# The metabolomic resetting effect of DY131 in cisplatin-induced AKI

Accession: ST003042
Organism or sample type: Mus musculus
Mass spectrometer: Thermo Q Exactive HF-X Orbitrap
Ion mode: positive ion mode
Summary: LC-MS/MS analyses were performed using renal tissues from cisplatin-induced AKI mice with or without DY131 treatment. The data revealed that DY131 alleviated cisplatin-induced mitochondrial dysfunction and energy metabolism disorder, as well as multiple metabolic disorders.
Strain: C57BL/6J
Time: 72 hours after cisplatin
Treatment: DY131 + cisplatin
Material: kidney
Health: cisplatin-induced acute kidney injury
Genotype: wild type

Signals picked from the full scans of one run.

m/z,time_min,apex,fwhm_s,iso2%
178.1,3.09,5.7e6,7,-
110.0,3.09,1.9e6,6,-
224.0,3.09,1.8e6,4,-
250.1,3.11,8.1e6,5,-
159.0,3.11,5.4e6,6,-
119.0,3.11,1.5e6,7,-
295.1,3.11,8.9e5,6,-
268.1,3.12,3.2e8,6,1
404.1,3.12,5.4e6,6,-
136.6,3.12,1.6e6,7,-
200.1,3.12,8.1e5,6,-
266.9,3.12,7.5e5,4,-
136.1,3.14,7.6e7,8,-
448.3,3.14,5.3e5,3,-
709.1,3.15,8.4e5,6,-
179.1,3.15,4.7e5,12,-
713.1,3.17,2.0e6,8,-
711.1,3.17,1.5e6,6,-
717.1,3.17,8.1e5,6,-
719.1,3.17,4.2e5,6,-
715.1,3.18,1.3e6,7,-
198.0,3.18,8.1e5,13,-
113.0,3.18,5.8e5,6,-
188.1,3.21,1.0e6,6,-
145.0,3.23,5.0e5,31,-
240.1,3.23,5.0e5,5,-
331.2,3.24,2.0e6,5,-
251.1,3.24,7.9e5,5,-
239.1,3.26,4.6e5,5,-
87.1,3.27,5.0e5,15,-
101.1,3.27,5.0e5,21,-
199.0,3.29,4.8e5,20,-
703.6,3.30,2.0e7,8,-
701.6,3.30,1.0e7,6,-
472.3,3.30,1.9e6,4,8
222.1,3.30,1.9e6,21,-
456.4,3.30,6.5e5,5,-
181.0,3.32,4.9e6,22,-
454.4,3.32,6.6e5,5,-
220.0,3.32,4.3e5,9,-
448.3,3.33,6.1e6,4,-
128.1,3.33,3.6e6,11,-
226.1,3.33,7.9e5,5,-
112.1,3.33,6.5e5,5,-
428.4,3.35,4.8e6,4,-
426.4,3.36,6.9e6,5,-
165.1,3.36,1.2e6,21,-
446.3,3.36,9.8e5,4,-
317.2,3.36,4.9e5,5,-
811.7,3.38,7.5e6,5,-
424.3,3.38,5.6e6,5,-
813.7,3.38,4.8e6,5,-
175.1,3.38,6.7e5,4,-
785.6,3.39,3.2e6,5,24
123.1,3.39,2.0e6,46,-
809.7,3.39,1.3e6,5,-
799.7,3.39,5.6e5,5,-
400.3,3.41,7.5e6,5,-
122.1,3.41,6.4e5,15,-
198.1,3.41,5.1e5,5,-
164.1,3.42,2.9e6,5,-
398.3,3.42,1.4e6,5,-
757.6,3.42,8.4e5,4,-
759.6,3.42,6.0e5,5,-
422.3,3.42,4.7e5,5,-
166.1,3.44,2.5e6,5,-
450.3,3.44,4.5e5,5,-
731.6,3.46,1.7e6,4,6
729.6,3.46,1.4e6,5,-
396.3,3.46,7.9e5,5,-
190.0,3.46,5.7e5,5,-
372.3,3.47,1.4e6,4,-
703.6,3.49,8.1e7,5,10
701.6,3.49,4.3e7,5,-
184.1,3.49,6.6e6,5,-
391.8,3.49,7.4e5,4,-
725.6,3.49,7.3e5,6,-
723.5,3.49,5.8e5,5,-
370.3,3.49,5.1e5,5,-
722.5,3.49,4.2e5,5,-
689.6,3.50,2.0e6,4,12
160.1,3.52,1.1e6,5,-
675.5,3.52,1.1e6,4,-
860.6,3.52,6.0e5,4,-
508.4,3.52,5.2e5,5,-
568.3,3.53,1.2e7,5,6
142.0,3.53,3.0e6,4,10
124.0,3.53,6.7e5,4,-
506.4,3.55,1.5e6,5,-
544.3,3.56,1.2e7,5,8
520.3,3.58,7.8e6,3,-
480.3,3.58,2.9e6,5,-
651.5,3.58,1.3e6,5,13
504.3,3.58,7.3e5,4,-
542.3,3.58,6.3e5,5,-
928.6,3.58,5.7e5,5,-
496.3,3.59,1.1e7,3,-
627.5,3.59,9.0e6,5,6
128.1,3.59,3.5e6,18,-
904.6,3.59,3.2e6,4,18
887.6,3.59,1.6e6,5,16
625.5,3.59,1.5e6,5,-
902.6,3.59,6.4e5,4,-
580.4,3.59,4.9e5,4,-
520.3,3.61,2.2e7,3,-
623.5,3.61,1.6e6,5,-
466.3,3.61,1.2e6,5,-
900.6,3.61,6.2e5,3,-
496.3,3.62,3.6e7,5,-
464.3,3.62,2.2e6,5,-
599.5,3.62,2.0e6,5,22
876.6,3.62,5.8e5,5,28
524.4,3.64,5.0e7,3,-
502.3,3.64,4.5e6,4,-
836.5,3.64,1.4e6,5,29
361.3,3.64,1.2e6,5,-
550.4,3.64,1.1e6,4,-
584.4,3.64,6.2e5,14,-
812.5,3.65,6.7e6,6,13
538.4,3.65,1.7e6,5,-
810.5,3.65,1.1e6,5,-
462.3,3.65,8.6e5,5,-
524.4,3.67,1.2e8,4,5
438.3,3.67,2.5e6,4,-
808.5,3.67,6.8e5,6,-
603.5,3.67,5.6e5,9,-
548.4,3.67,5.0e5,4,-
522.4,3.68,1.6e7,4,-
784.5,3.68,1.8e6,6,17
510.4,3.70,4.5e6,4,-
1019.7,3.70,5.3e5,4,-
496.3,3.71,2.1e8,4,5
520.3,3.71,1.1e7,4,-
442.4,3.71,2.4e6,4,-
444.4,3.71,8.9e5,4,-
575.5,3.71,6.3e5,7,29
991.7,3.73,4.3e6,4,-
518.3,3.73,1.7e6,4,-
788.5,3.73,9.6e5,6,-
104.1,3.73,7.1e5,14,-
508.4,3.74,3.7e6,4,-
482.4,3.74,2.8e6,3,-
534.3,3.74,7.2e5,4,-
440.3,3.76,1.8e6,4,-
502.3,3.76,1.7e6,5,-
494.3,3.76,8.7e5,4,-
606.4,3.76,8.0e5,14,-
606.9,3.76,5.9e5,14,-
146.1,3.77,4.0e6,5,-
216.1,3.77,1.1e6,4,-
506.4,3.77,8.3e5,3,-
214.1,3.77,4.6e5,6,-
341.3,3.77,4.3e5,5,-
482.4,3.79,4.7e7,4,4
480.3,3.79,5.1e6,5,-
416.3,3.79,2.9e6,4,-
650.4,3.79,1.8e6,11,-
628.4,3.79,1.3e6,11,-
650.9,3.79,1.1e6,12,-
414.3,3.79,9.8e5,5,-
504.3,3.79,8.5e5,4,-
628.9,3.79,8.5e5,10,-
478.3,3.80,7.5e5,4,-
454.3,3.82,5.0e6,5,-
468.3,3.82,1.3e6,4,-
672.4,3.83,2.2e6,12,-
466.3,3.83,2.0e6,5,-
412.3,3.83,4.3e5,5,-
672.9,3.85,1.5e6,12,4
111.1,3.85,8.5e5,11,-
136.1,3.86,1.6e7,10,-
388.3,3.86,6.7e5,5,-
120.1,3.86,6.4e5,5,-
440.3,3.88,5.5e6,4,-
694.4,3.88,2.6e6,14,-
694.9,3.88,1.7e6,15,-
248.2,3.88,6.0e5,4,-
526.4,3.89,4.1e6,4,-
175.1,3.89,7.4e5,4,-
155.1,3.89,6.4e5,18,-
716.4,3.91,2.7e6,14,-
716.9,3.91,2.0e6,14,-
275.1,3.91,5.5e5,5,-
540.4,3.92,4.9e5,3,-
116.1,3.94,1.3e6,5,-
738.9,3.95,2.4e6,12,-
404.1,3.95,1.5e6,6,-
136.6,3.95,7.2e5,5,-
137.0,3.97,2.6e8,5,-
269.1,3.97,4.4e7,5,-
537.2,3.97,1.4e7,5,5
178.1,3.97,1.9e6,5,-
110.0,3.97,8.4e5,5,-
380.1,3.97,7.3e5,6,-
512.3,3.98,4.9e5,4,-
760.5,4.00,4.0e6,9,-
738.4,4.00,3.1e6,12,-
761.0,4.00,3.0e6,9,-
783.0,4.00,2.9e6,9,-
739.9,4.00,4.2e5,11,-
